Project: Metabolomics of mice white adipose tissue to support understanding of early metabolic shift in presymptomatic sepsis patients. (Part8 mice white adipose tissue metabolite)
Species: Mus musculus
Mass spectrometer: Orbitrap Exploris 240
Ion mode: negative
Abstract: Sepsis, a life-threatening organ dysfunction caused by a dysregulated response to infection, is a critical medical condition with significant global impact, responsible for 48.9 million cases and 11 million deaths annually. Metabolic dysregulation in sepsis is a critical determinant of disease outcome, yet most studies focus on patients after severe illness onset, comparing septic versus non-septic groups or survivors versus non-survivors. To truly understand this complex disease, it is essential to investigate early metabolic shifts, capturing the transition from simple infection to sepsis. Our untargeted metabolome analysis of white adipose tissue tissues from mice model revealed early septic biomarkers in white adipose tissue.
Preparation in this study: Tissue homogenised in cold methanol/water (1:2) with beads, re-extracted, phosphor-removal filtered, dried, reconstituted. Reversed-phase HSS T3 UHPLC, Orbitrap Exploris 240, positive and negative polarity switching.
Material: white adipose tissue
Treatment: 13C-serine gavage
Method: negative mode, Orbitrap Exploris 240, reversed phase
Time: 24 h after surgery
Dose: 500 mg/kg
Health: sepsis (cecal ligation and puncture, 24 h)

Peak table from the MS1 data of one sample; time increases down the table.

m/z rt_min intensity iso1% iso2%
228.846 8.26 1.3e5 - -
533.775 8.26 8.6e4 - -
219.951 8.26 7.8e4 - -
148.919 8.26 6.3e4 - -
130.944 8.27 2.6e5 - -
416.847 8.27 1.3e5 - -
328.904 8.27 9.7e4 - -
511.793 8.27 6.1e4 - -
556.764 8.27 6.0e4 - -
525.989 8.28 3.7e5 30 -
444.022 8.28 2.2e5 - -
437.944 8.28 2.1e5 - -
445.977 8.28 1.9e5 - -
521.999 8.28 1.5e5 - -
451.966 8.28 1.4e5 - -
474.992 8.28 1.3e5 - -
429.048 8.28 1.2e5 - -
502.009 8.28 1.1e5 - -
439.941 8.28 1.1e5 - -
792.690 8.28 1.0e5 - -
102.933 8.28 9.2e4 - -
460.950 8.28 9.0e4 - -
601.762 8.28 7.8e4 - -
172.909 8.28 5.4e4 - -
618.764 8.30 2.3e5 - -
253.919 8.30 1.7e5 - -
422.231 8.30 1.3e5 - -
340.854 8.30 1.2e5 - -
462.805 8.30 9.0e4 - -
297.827 8.30 8.4e4 - -
754.740 8.30 6.0e4 - -
128.878 8.31 1.5e5 - -
195.874 8.31 8.7e4 - -
312.851 8.31 8.7e4 - -
176.909 8.31 8.6e4 - -
484.790 8.31 8.6e4 - -
189.858 8.31 7.1e4 - -
274.859 8.31 5.4e4 - -
257.176 8.31 5.0e4 - -
371.901 8.32 8.4e4 - -
209.923 8.32 6.2e4 - -
530.867 8.33 6.3e4 - -
486.786 8.33 5.7e4 - -
158.908 8.34 2.1e5 - -
396.891 8.34 8.5e4 - -
102.934 8.34 7.9e4 - -
471.837 8.34 7.4e4 - -
488.829 8.34 6.6e4 - -
302.912 8.34 5.3e4 - -
343.212 8.34 5.1e4 - -
174.908 8.35 7.8e4 - -
165.933 8.35 5.7e4 - -
622.761 8.36 6.2e4 - -
238.858 8.36 4.9e4 - -
521.774 8.37 1.1e5 - -
223.901 8.37 1.0e5 - -
219.950 8.37 8.7e4 - -
245.887 8.37 6.9e4 - -
136.902 8.37 6.0e4 - -
393.894 8.37 5.0e4 - -
724.703 8.38 5.6e4 - -
190.888 8.38 5.2e4 - -
456.861 8.39 1.4e5 - -
517.968 8.39 8.5e4 - -
353.849 8.39 6.4e4 - -
204.018 8.39 5.1e4 - -
204.897 8.39 5.0e4 - -
540.822 8.40 2.6e5 - -
213.915 8.42 3.9e5 - -
343.260 8.42 2.9e5 20 -
114.918 8.42 1.0e5 - -
102.934 8.42 8.4e4 - -
146.931 8.42 6.9e4 - -
324.881 8.42 6.0e4 - -
219.863 8.43 1.7e5 - -
271.929 8.43 8.4e4 - -
286.051 8.43 7.4e4 - -
437.222 8.43 6.0e4 - -
328.213 8.44 1.6e5 - -
328.827 8.44 1.4e5 - -
586.817 8.44 6.4e4 - -
164.836 8.44 6.2e4 - -
190.934 8.44 6.0e4 - -
608.809 8.45 1.3e5 - -
524.849 8.45 1.0e5 - -
592.837 8.45 7.4e4 - -
362.941 8.45 5.2e4 - -
676.797 8.46 7.3e4 - -
133.907 8.47 1.4e5 - -
299.234 8.47 6.7e4 - -
310.857 8.47 6.4e4 - -
239.067 8.48 3.7e5 - -
187.861 8.48 1.0e5 - -
223.900 8.48 9.8e4 - -
191.860 8.48 6.7e4 - -
375.843 8.49 5.7e4 - -
738.767 8.49 5.1e4 - -
534.805 8.50 1.6e5 - -
387.287 8.50 1.0e5 - -
226.966 8.50 7.9e4 - -
525.808 8.50 6.0e4 - -
327.831 8.50 5.2e4 - -
593.796 8.50 4.9e4 - -
349.904 8.51 6.2e4 - -
191.932 8.51 5.3e4 - -
207.968 8.51 5.0e4 - -
507.939 8.52 2.3e5 - -
333.135 8.52 2.1e5 - -
350.125 8.52 2.0e5 - -
443.831 8.52 1.2e5 - -
509.936 8.52 1.0e5 - -
401.123 8.52 9.9e4 - -
123.878 8.52 8.9e4 - -
122.894 8.52 8.4e4 - -
222.950 8.52 7.4e4 - -
615.041 8.52 6.6e4 - -
411.078 8.52 6.5e4 - -
479.066 8.52 5.3e4 - -
480.812 8.52 5.0e4 - -
214.867 8.54 1.0e5 - -
102.934 8.54 6.3e4 - -
212.882 8.54 5.2e4 - -
547.053 8.54 4.9e4 - -
229.874 8.55 1.2e5 - -
197.902 8.55 5.5e4 - -
203.906 8.56 3.1e5 - -
247.902 8.56 6.8e4 - -
325.833 8.56 6.2e4 - -
307.856 8.57 2.7e5 - -
216.883 8.57 7.7e4 - -
339.807 8.57 6.0e4 - -
172.894 8.57 5.4e4 - -
365.140 8.58 1.5e5 25 -
238.937 8.58 1.1e5 - -
443.083 8.58 8.2e4 - -
433.128 8.58 6.7e4 - -
382.131 8.58 6.0e4 - -
536.805 8.58 5.3e4 - -
123.902 8.59 2.1e5 - -
219.951 8.59 9.0e4 - -
216.864 8.59 6.2e4 - -
193.857 8.59 5.4e4 - -
103.920 8.59 5.0e4 - -
173.926 8.60 3.7e5 - -
85.947 8.60 2.8e5 - -
207.837 8.60 2.8e5 - -
203.886 8.60 2.4e5 - -
169.925 8.60 2.4e5 - -
289.934 8.60 2.2e5 - -
142.914 8.60 2.2e5 - -
279.906 8.60 2.1e5 - -
119.908 8.60 1.8e5 - -
129.867 8.60 1.4e5 - -
159.897 8.60 1.4e5 - -
163.847 8.60 1.3e5 - -
303.913 8.60 1.2e5 - -
161.850 8.60 1.0e5 - -
230.843 8.60 1.0e5 - -
163.897 8.60 9.8e4 - -
212.911 8.60 9.8e4 - -
213.873 8.60 9.7e4 - -
200.859 8.60 8.7e4 - -
228.908 8.60 7.9e4 - -
121.905 8.60 6.1e4 - -
93.909 8.60 5.7e4 - -
526.851 8.60 5.0e4 - -
148.879 8.61 3.9e5 - -
238.875 8.61 2.9e5 - -
205.840 8.61 2.7e5 - -
101.941 8.61 2.4e5 - -
157.899 8.61 2.1e5 - -
150.876 8.61 1.3e5 - -
91.912 8.61 1.3e5 - -
458.001 8.61 1.3e5 - -
223.901 8.61 9.4e4 - -
447.973 8.61 7.8e4 - -
656.715 8.61 6.3e4 - -
162.893 8.61 5.6e4 - -
449.970 8.61 5.1e4 - -
233.861 8.62 8.5e4 - -
260.917 8.62 5.3e4 - -
292.869 8.64 6.3e4 - -
322.879 8.65 1.5e5 - -
131.951 8.65 7.8e4 - -
205.014 8.65 7.5e4 - -
178.978 8.66 1.8e5 - -
102.933 8.66 8.8e4 - -
207.976 8.66 7.0e4 - -
170.910 8.66 6.8e4 - -
243.890 8.67 2.0e5 - -
143.935 8.67 1.5e5 - -
236.929 8.67 1.1e5 - -
209.834 8.67 8.7e4 - -
281.902 8.67 7.1e4 - -
222.901 8.67 5.3e4 - -
155.897 8.67 5.1e4 - -
186.904 8.68 1.3e5 - -
134.895 8.68 1.1e5 - -
242.887 8.68 8.0e4 - -
269.877 8.68 5.8e4 - -
316.875 8.69 6.9e4 - -
514.894 8.69 6.2e4 - -
604.792 8.69 5.5e4 - -
326.830 8.70 3.5e5 - -
313.239 8.70 2.4e5 - -
170.871 8.70 2.3e5 - -
149.887 8.70 2.1e5 - -
183.848 8.70 1.9e5 - -
602.793 8.70 1.1e5 - -
420.841 8.70 1.1e5 - -
448.132 8.70 9.5e4 - -
220.896 8.70 9.3e4 - -
458.161 8.70 9.2e4 - -
223.901 8.70 8.7e4 - -
275.906 8.70 7.5e4 - -
670.780 8.70 7.3e4 - -
151.884 8.70 7.2e4 - -
411.881 8.70 6.6e4 - -
194.924 8.70 6.6e4 - -
320.886 8.71 3.0e5 - -
226.892 8.71 1.6e5 - -
185.845 8.71 1.2e5 - -
219.949 8.71 8.5e4 - -
180.906 8.71 7.6e4 - -
439.888 8.71 5.5e4 - -
242.944 8.72 1.7e5 - -
240.872 8.72 1.2e5 - -
310.931 8.72 8.2e4 - -
316.801 8.72 7.3e4 - -
338.859 8.73 3.1e5 - -
248.904 8.73 2.9e5 - -
271.893 8.73 7.5e4 - -
222.950 8.73 7.1e4 - -
318.798 8.73 5.4e4 - -
205.883 8.73 5.2e4 - -
378.918 8.75 9.6e4 - -
293.885 8.75 8.9e4 - -
440.886 8.75 6.5e4 - -
153.900 8.76 1.3e5 - -
453.786 8.76 5.9e4 - -
446.906 8.76 5.3e4 - -
102.934 8.77 7.9e4 - -
173.909 8.77 7.0e4 - -
130.937 8.78 1.2e5 - -
388.155 8.78 1.1e5 - -
529.802 8.78 7.8e4 - -
559.176 8.79 2.1e5 - -
715.200 8.79 1.3e5 - -
376.891 8.79 1.2e5 - -
300.920 8.79 1.2e5 - -
693.211 8.80 3.0e5 39 -
527.275 8.80 2.1e5 - -
265.148 8.80 2.0e5 - -
647.205 8.80 1.6e5 - -
113.989 8.80 1.2e5 - -
509.235 8.80 9.8e4 - -
574.225 8.80 8.6e4 - -
574.145 8.80 8.6e4 - -
633.226 8.80 5.0e4 - -
579.218 8.81 3.7e5 36 -
538.166 8.81 3.3e5 - -
541.264 8.81 3.1e5 - -
496.284 8.81 2.9e5 27 -
110.976 8.81 2.7e5 - -
539.173 8.81 2.6e5 - -
598.239 8.81 2.6e5 62 -
737.497 8.81 2.5e5 39 -
501.202 8.81 2.4e5 - -
620.222 8.81 2.2e5 34 -
709.466 8.81 2.2e5 40 -
494.228 8.81 2.1e5 - -
403.953 8.81 2.0e5 27 -
565.239 8.81 1.8e5 58 -
677.461 8.81 1.6e5 - -
435.082 8.81 1.5e5 - -
390.906 8.81 1.3e5 - -
751.513 8.81 1.3e5 - -
157.931 8.81 1.3e5 - -
647.132 8.81 1.2e5 - -
143.952 8.81 1.2e5 - -
530.204 8.81 1.1e5 - -
203.074 8.81 1.1e5 - -
146.966 8.81 1.0e5 - -
572.147 8.81 1.0e5 - -
293.179 8.81 9.8e4 - -
93.957 8.81 9.6e4 - -
131.944 8.81 9.2e4 - -
551.198 8.81 8.5e4 - -
248.922 8.81 8.4e4 - -
114.329 8.81 7.1e4 - -
553.212 8.81 6.9e4 - -
126.905 8.81 5.7e4 - -
456.304 8.82 3.8e5 - -
543.257 8.82 3.4e5 25 -
913.587 8.82 3.4e5 44 -
91.626 8.82 2.5e5 - -
523.289 8.82 2.5e5 - -
822.614 8.82 2.4e5 - -
725.149 8.82 1.9e5 101 -
279.164 8.82 1.8e5 - -
469.264 8.82 1.6e5 - -
560.183 8.82 1.5e5 - -
524.292 8.82 1.4e5 - -
353.200 8.82 1.4e5 - -
554.196 8.82 1.3e5 - -
569.307 8.82 1.2e5 - -
229.937 8.82 1.2e5 - -
555.196 8.82 1.2e5 - -
555.239 8.82 1.0e5 - -
495.266 8.82 1.0e5 - -
945.522 8.82 1.0e5 - -
509.204 8.82 9.2e4 - -
833.539 8.82 9.1e4 - -
185.947 8.82 8.9e4 - -
727.149 8.82 8.5e4 - -
503.199 8.82 7.4e4 - -
102.828 8.82 7.4e4 - -
141.936 8.82 6.3e4 - -
186.934 8.82 6.3e4 - -
239.067 8.82 6.3e4 - -
455.313 8.82 5.4e4 - -
626.226 8.83 2.3e5 - -
624.216 8.83 2.1e5 - -
609.251 8.83 1.9e5 - -
627.225 8.83 1.9e5 40 -
703.166 8.83 1.7e5 49 -
203.087 8.83 1.4e5 - -
442.166 8.83 1.0e5 - -
611.155 8.83 1.0e5 - -
561.233 8.83 9.8e4 - -
217.952 8.83 9.6e4 - -
755.180 8.83 9.4e4 - -
102.933 8.83 8.3e4 - -
615.194 8.83 8.0e4 - -
687.195 8.83 7.8e4 - -
935.512 8.83 7.7e4 - -
186.114 8.83 6.8e4 - -
189.940 8.83 6.2e4 - -
528.278 8.83 5.8e4 - -
907.573 8.83 5.0e4 - -
615.268 8.84 1.9e5 - -
761.198 8.84 1.4e5 - -
255.929 8.84 1.4e5 - -
393.249 8.84 1.3e5 - -
692.204 8.84 1.2e5 - -
677.239 8.84 1.1e5 - -
455.188 8.84 1.1e5 - -
695.211 8.84 9.0e4 - -
569.206 8.85 1.8e5 43 -
392.907 8.85 9.4e4 - -
346.863 8.85 5.0e4 - -
446.162 8.86 1.7e5 - -
436.132 8.86 1.3e5 - -
394.152 8.86 1.3e5 - -
445.149 8.86 1.1e5 - -
472.109 8.86 6.0e4 - -
377.162 8.88 9.9e4 - -
190.934 8.89 6.3e4 - -
219.951 8.91 9.2e4 - -
279.164 8.93 1.2e5 - -
308.864 8.93 5.0e4 - -
544.998 8.94 2.2e5 39 32
530.024 8.94 1.5e5 53 -
511.963 8.94 1.2e5 - -
600.008 8.94 1.2e5 - -
518.041 8.94 1.1e5 - -
513.960 8.94 9.3e4 - -
519.996 8.94 9.1e4 - -
503.067 8.94 8.8e4 - -
576.027 8.94 7.4e4 - -
83.931 8.94 5.2e4 - -
549.010 8.94 4.9e4 - -
312.851 8.96 9.4e4 - -
379.156 8.97 2.6e5 - -
396.146 8.97 1.2e5 - -
661.062 8.97 7.5e4 - -
593.074 8.97 7.1e4 - -
93.909 8.97 5.2e4 - -
447.144 8.99 1.4e5 - -
457.099 8.99 1.1e5 - -
525.087 8.99 9.7e4 - -
515.131 8.99 5.4e4 - -
207.931 9.00 5.3e4 - -
219.951 9.01 1.0e5 - -
380.159 9.01 5.3e4 - -
102.934 9.02 8.2e4 - -
191.932 9.04 5.8e4 - -
754.740 9.04 5.5e4 - -
293.179 9.04 5.4e4 - -
155.897 9.04 5.3e4 - -
408.101 9.06 2.1e5 - -
418.130 9.06 1.5e5 - -
398.072 9.06 1.3e5 - -
536.300 9.06 9.2e4 - -
410.098 9.06 7.3e4 - -
431.107 9.06 6.3e4 - -
400.069 9.06 6.3e4 - -
421.078 9.06 5.2e4 - -
128.878 9.07 1.4e5 - -
438.178 9.07 5.9e4 - -
